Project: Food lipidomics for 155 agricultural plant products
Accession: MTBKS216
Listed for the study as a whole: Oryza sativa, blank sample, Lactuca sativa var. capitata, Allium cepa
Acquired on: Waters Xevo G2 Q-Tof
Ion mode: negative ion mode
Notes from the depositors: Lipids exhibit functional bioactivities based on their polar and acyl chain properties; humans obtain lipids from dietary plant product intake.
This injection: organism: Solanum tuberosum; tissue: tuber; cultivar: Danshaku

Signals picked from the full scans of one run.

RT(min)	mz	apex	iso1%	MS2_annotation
2.28	158.974	5.5e2	-
2.29	610.375	1.7e3	-
2.30	195.814	9.2e2	-
2.31	176.843	1.3e3	-
2.37	221.840	7.9e2	-
2.38	293.211	9.6e2	-
2.38	278.219	9.4e2	-
2.38	158.976	8.0e2	-
2.38	109.039	7.8e2	-
2.38	320.715	5.5e2	-
2.39	377.144	6.9e2	-
2.39	277.215	3.9e3	-
2.39	100.933	1.0e3	-
2.39	610.367	5.6e2	-
2.39	322.717	5.0e2	-
2.40	406.144	5.7e2	-
2.41	377.141	6.7e2	-
2.42	195.810	6.6e2	-
2.48	695.447	5.8e2	-
2.49	255.822	5.8e2	-
2.51	219.845	1.1e3	-
2.51	221.842	7.8e2	-
2.58	320.720	5.2e2	-
2.59	197.809	6.7e2	-
2.61	219.844	9.5e2	-
2.66	257.818	6.2e2	-
2.67	180.840	7.7e2	-
2.68	100.934	1.1e3	-
2.68	380.159	5.3e2	41
2.68	379.155	6.2e2	-
2.69	279.232	5.6e3	23
2.69	322.718	5.6e2	-
2.70	158.975	1.1e3	-
2.70	219.846	1.2e3	-
2.74	322.711	5.7e2	-
2.78	195.810	5.4e2	-
2.83	219.845	9.6e2	-
2.83	221.839	8.2e2	-
2.86	180.841	1.1e3	-
2.87	219.845	1.1e3	-
2.89	255.231	2.0e3	-
2.89	180.839	7.3e2	-
2.90	355.159	5.3e2	-
2.90	374.127	5.0e2	-
2.93	109.040	5.6e2	-
2.96	176.842	1.2e3	-
2.97	197.810	5.3e2	-
2.97	100.933	1.2e3	-
3.00	176.845	7.1e2	-
3.03	221.842	7.3e2	-
3.03	197.807	6.6e2	-
3.06	109.040	7.0e2	-
3.08	219.842	9.7e2	-
3.14	219.844	9.2e2	-
3.16	158.975	9.8e2	-
3.16	221.844	5.7e2	-
3.17	611.392	1.2e3	21
3.17	636.420	5.1e2	-
3.17	619.422	1.0e4	42
3.18	610.395	6.2e2	-
3.21	158.973	7.1e2	-
3.21	197.810	6.3e2	-
3.23	853.488	1.6e3	38
3.23	255.823	5.2e2	-
3.28	320.717	5.1e2	-
3.29	100.934	1.4e3	-
3.29	197.807	5.8e2	-
3.29	219.846	7.3e2	-
3.30	609.396	8.8e2	-
3.30	619.422	3.5e3	-
3.34	383.193	5.5e2	-
3.35	283.265	1.4e3	-
3.37	178.842	1.9e3	-
3.37	255.821	6.1e2	-
3.38	611.410	1.2e3	-
3.39	839.500	2.5e3	53
3.40	621.437	6.4e3	41
3.40	622.437	2.5e3	27
3.41	855.502	4.6e3	55
3.41	612.409	6.7e2	-
3.42	953.483	5.2e2	-
3.44	221.843	6.0e2	-
3.46	695.464	6.2e2	-
3.48	109.041	7.5e2	-
3.50	197.807	5.4e2	-
3.51	815.499	4.4e3	56
3.51	981.581	3.8e3	62
3.51	998.570	8.3e2	-
3.52	971.553	9.0e2	59
3.52	935.571	8.3e2	-
3.53	931.426	9.6e2	-
3.53	930.471	6.0e2	-
3.54	831.502	3.2e4	45	PI 34:3, C43H77O13P [M-H]-
3.55	841.515	4.4e3	42
3.55	1145.645	9.2e2	53
3.57	819.507	1.0e3	83
3.58	857.519	4.4e3	54
3.58	176.844	1.3e3	-
3.58	819.494	8.5e2	-
3.60	109.041	7.9e2	-
3.60	180.840	1.2e3	-
3.61	197.809	5.3e2	-
3.62	822.528	5.2e3	45
3.62	195.804	5.7e2	-
3.63	734.478	5.8e3	45
3.64	743.487	2.0e3	61
3.64	158.976	9.9e2	-
3.64	839.509	5.9e2	-
3.65	874.606	5.5e2	-
3.65	812.504	5.1e2	-
3.66	824.532	9.3e2	-
3.66	195.810	5.0e2	-
3.68	817.514	7.9e3	51
3.69	1000.583	1.2e3	46
3.69	707.466	7.2e2	-
3.71	833.519	4.6e4	47	PI 34:2, C43H79O13P [M-H]-
3.71	983.594	1.1e4	54
3.71	937.596	1.3e3	50
3.71	933.445	1.2e3	-
3.71	931.485	1.0e3	36
3.71	973.571	8.1e2	-
3.71	791.530	5.2e2	-
3.72	1147.663	1.4e3	53
3.72	1097.577	5.7e2	54
3.75	100.933	1.1e3	-
3.76	873.525	2.3e3	-
3.76	810.505	1.1e3	-
3.79	758.543	2.2e4	44	C41H76NO11-
3.79	712.537	1.2e4	49	C40H75NO9 [M-H]-
3.79	775.533	8.7e3	57
3.79	748.513	5.4e3	51
3.79	819.528	5.1e3	42
3.79	797.558	1.8e3	-
3.79	1538.073	6.9e2	-
3.83	736.492	1.7e4	42	PE 36:5, C41H72NO8P [M-H]-
3.83	824.544	1.4e4	44	PC 36:5, C44H78NO8P [M+HCOO]-
3.83	746.503	1.5e3	-
3.83	814.518	5.9e2	-
3.84	859.535	3.4e3	-
3.84	841.542	6.8e2	56
3.87	959.593	4.5e3	60
3.87	764.527	8.3e2	-
3.87	847.543	8.2e2	-
3.87	109.039	5.0e2	-
3.88	1123.660	1.5e3	54
3.88	158.974	8.8e2	-
3.88	710.485	5.6e2	-
3.90	985.612	2.0e4	52
3.90	975.578	2.5e3	74
3.90	1099.587	1.4e3	103
3.91	1002.598	3.9e3	57
3.91	939.600	2.9e3	69
3.91	999.620	6.4e2	48
3.92	1037.566	8.6e2	-
3.92	1053.596	5.1e2	-
3.93	835.537	5.3e2	-
3.93	760.558	6.5e2	58
3.94	790.515	8.4e2	29
3.95	722.507	1.1e3	-
3.96	800.543	1.3e4	49	PC 34:3, C42H78NO8P [M+HCOO]-
3.98	821.540	1.6e4	55
3.98	712.489	1.2e4	44	PE 34:3, C39H72NO8P [M-H]-
3.98	838.531	3.4e3	-
4.01	826.557	1.7e4	47
4.01	767.538	8.7e2	-
4.01	766.545	7.2e2	-
4.01	788.543	6.5e2	-
4.04	738.506	2.4e4	52	PE 36:4, C41H74NO8P [M-H]-
4.04	861.547	4.2e3	45
4.05	1521.080	1.0e3	-
4.07	961.607	1.0e4	61
4.07	951.576	1.2e3	60
4.07	916.605	6.8e2	-
4.09	978.602	1.6e3	51
4.12	786.531	1.0e3	-
4.13	987.616	1.5e3	-
4.13	816.527	6.7e2	-
4.14	693.433	5.4e2	-
4.15	797.541	8.2e2	42
4.15	787.520	7.6e2	58
4.15	820.544	6.3e2	-
4.15	792.521	6.1e2	-
4.15	793.538	5.6e2	-
4.16	797.531	6.7e2	51
4.16	854.523	5.1e2	-
4.19	816.542	1.0e3	-
4.20	714.505	2.9e4	43	PE 34:2, C39H74NO8P [M-H]-
4.20	802.557	2.1e4	50	C43H81NO10P-
4.20	823.553	1.7e4	51
4.20	1493.066	1.6e3	-
4.20	1431.018	1.0e3	-
4.20	1152.701	9.6e2	-
4.20	1151.684	7.6e2	-
4.23	840.546	3.8e3	53
4.23	987.628	2.3e3	-
4.23	1473.055	1.5e3	-
4.23	814.533	1.4e3	70
4.23	1472.064	1.3e3	77
4.27	742.533	9.7e2	-
4.28	792.530	1.0e3	-
4.31	819.544	1.2e3	39
4.34	916.544	6.9e2	47
4.35	812.543	1.2e3	-
4.36	740.518	4.7e3	47
4.36	827.546	6.2e2	-
4.37	740.525	4.6e3	48
4.37	671.458	7.7e2	-
4.37	845.559	5.6e2	-
4.37	695.464	1.4e3	44
4.37	693.449	8.2e2	-
4.38	817.543	6.0e2	-
4.38	818.544	6.0e2	-
4.38	916.511	7.8e2	-
4.38	669.455	5.4e2	-
4.38	818.557	5.4e2	-
4.38	828.574	4.2e3	-
4.39	800.556	1.4e3	-
4.39	830.580	9.0e2	-
4.39	729.525	5.3e2	-
4.40	816.559	1.6e3	-
4.40	180.838	8.0e2	-
4.41	799.556	2.2e3	-
4.41	728.521	1.2e3	-
4.41	819.557	6.3e2	-
4.41	829.581	1.8e3	-
4.41	846.575	5.4e2	-
4.43	979.612	1.7e3	-
4.43	178.844	1.4e3	-
4.43	1103.618	6.6e2	97
4.43	1057.625	6.0e2	-
4.43	1041.607	5.9e2	-
4.44	989.639	7.6e3	53
4.44	1006.625	1.7e3	-
4.45	980.619	1.0e3	-
4.45	943.632	9.4e2	62
4.45	1028.642	5.1e2	-
4.46	819.541	5.2e2	-
4.47	671.460	7.2e2	-
4.47	981.617	7.9e2	-
4.47	109.041	5.4e2	-
4.48	178.841	1.7e3	-
4.49	804.575	1.1e3	-
4.50	716.519	1.2e3	-
4.50	158.975	1.2e3	-
4.51	827.563	5.6e2	-
4.52	197.806	7.9e2	-
4.52	672.476	6.6e2	-
4.53	669.444	5.0e2	-
4.54	695.461	1.3e3	-
4.54	814.558	4.8e3	57
4.55	158.977	1.6e3	-
4.55	836.555	6.0e2	-
4.56	805.575	5.5e2	-
4.56	829.585	8.2e2	-
4.56	671.475	7.4e2	-
4.57	825.564	6.6e2	-
4.58	100.933	1.3e3	-
4.58	696.470	6.9e2	-
4.59	109.042	5.2e2	-
4.60	840.512	6.0e2	-
4.60	299.200	5.3e2	-
4.62	742.537	9.8e3	45
4.63	816.574	5.0e2	-
4.64	672.460	5.0e2	-
4.65	693.456	6.1e2	-
4.67	847.579	1.0e3	-
4.67	598.512	9.7e2	-
4.67	581.526	2.5e3	51
4.67	820.570	9.5e2	-
4.67	826.563	8.3e2	-
4.67	822.569	6.6e2	-
4.67	109.039	5.7e2	-
4.68	830.592	6.6e3	41	PC 36:2, C44H84NO8P [M+HCOO]-
4.68	820.561	1.3e3	-
4.70	571.498	7.2e2	-
4.70	598.520	1.0e3	46
4.70	693.447	6.9e2	-
4.71	802.557	1.1e3	-
4.71	671.465	9.9e2	-
4.73	695.465	1.5e3	-
4.73	697.473	5.9e2	-
4.74	828.567	6.7e2	-
4.75	158.977	9.4e2	-
4.76	180.838	8.6e2	-
4.76	693.457	7.0e2	-
4.77	696.461	7.3e2	-
4.77	828.582	5.8e2	-
4.78	671.467	1.2e3	-
4.79	669.449	5.5e2	-
4.80	768.552	1.5e3	61
4.80	137.037	6.1e2	-
4.81	669.458	1.1e3	18
4.81	109.042	9.0e2	-
4.81	802.548	8.5e2	-
4.83	827.584	1.3e3	-
4.83	221.844	5.0e2	-
4.83	828.576	1.0e3	32
4.84	178.841	1.4e3	-
4.84	831.580	7.2e2	-
4.85	1017.668	7.4e2	-
4.85	671.454	1.2e3	-
4.86	672.471	6.5e2	-
4.86	180.841	7.6e2	-
4.87	693.438	6.1e2	-
4.88	693.452	7.0e2	-
4.88	820.556	7.0e2	-
4.88	1034.667	5.1e2	-
4.90	158.973	7.4e2	-
4.90	696.466	6.5e2	-
4.92	671.458	1.3e3	-
4.92	178.842	1.5e3	-
4.94	831.593	5.4e2	-
4.95	180.839	9.1e2	-
4.96	158.976	1.1e3	-
5.00	842.588	1.1e3	-
5.01	830.596	5.9e2	-
5.04	696.461	5.8e2	-
5.05	771.567	2.9e3	-
5.05	176.843	1.6e3	-
5.06	770.566	5.3e3	-
5.06	868.538	6.6e2	-
5.07	772.569	9.8e2	23
5.07	671.456	7.5e2	69
5.07	693.445	7.2e2	-
5.09	771.574	2.4e3	-
5.13	299.203	5.2e2	-
5.13	158.974	1.7e3	-
5.14	859.612	5.9e2	-
5.14	626.551	1.1e3	-
5.14	199.804	5.3e2	-
5.15	609.556	2.2e3	44
5.15	858.621	7.8e2	-
5.16	626.544	1.1e3	49
5.16	197.806	6.6e2	-
5.17	671.464	9.7e2	-
5.18	859.626	6.0e2	-
5.18	197.809	5.9e2	-
5.22	856.590	1.1e3	51
5.23	858.624	6.5e2	-
5.24	109.041	7.6e2	-
5.24	693.452	5.9e2	-
5.26	696.477	8.1e2	-
5.26	906.672	7.7e2	-
5.26	197.809	5.4e2	-
5.28	888.674	2.0e3	-
5.28	878.646	1.4e3	55
5.28	1002.649	7.0e2	-
5.28	842.677	7.2e2	-
5.28	796.578	6.1e2	-
5.29	178.842	1.6e3	-
5.29	842.664	7.7e2	-
5.29	889.673	1.5e3	30
5.29	905.663	1.7e3	-
5.29	180.841	1.0e3	-
5.29	843.665	8.4e2	-
5.30	176.843	1.0e3	-
5.31	1045.698	9.2e2	-
5.31	693.449	5.6e2	-
5.32	856.602	6.0e2	-
5.33	784.583	7.9e2	55
5.33	672.465	5.9e2	-
5.33	1046.705	5.3e2	-
5.37	879.632	3.4e3	54
5.37	322.714	5.3e2	-
5.37	869.602	1.0e3	-
5.38	695.459	1.0e3	-
5.38	871.585	5.3e2	-
5.39	176.843	1.3e3	-
5.40	871.638	8.6e2	-
5.40	696.465	6.6e2	-
5.42	870.628	1.0e3	-
5.43	829.604	5.4e2	-
5.43	180.840	9.4e2	-
5.45	195.809	5.5e2	-
5.45	887.659	8.7e2	-
5.46	870.639	1.7e3	38
5.49	870.622	9.2e2	-
5.50	669.450	6.2e2	-
5.51	810.600	8.2e2	-
5.52	902.682	5.9e2	-
5.52	892.659	5.1e2	-
5.54	798.597	3.4e3	-
5.54	695.464	9.5e2	-
5.55	800.596	6.6e2	-
5.56	799.600	1.6e3	23
5.58	669.447	5.4e2	-
5.58	871.611	5.3e2	-
5.62	176.844	1.2e3	-
5.63	899.662	6.0e2	-
5.64	637.586	1.5e3	-
5.64	898.639	1.1e3	-
5.64	843.623	6.9e2	59
5.64	872.620	1.2e3	-
5.65	109.041	6.7e2	-
5.67	881.646	8.4e3	70
5.67	899.640	7.9e2	-
5.67	299.198	5.2e2	-
5.68	871.619	2.2e3	-
5.71	109.043	5.8e2	-
5.71	884.648	5.0e2	-
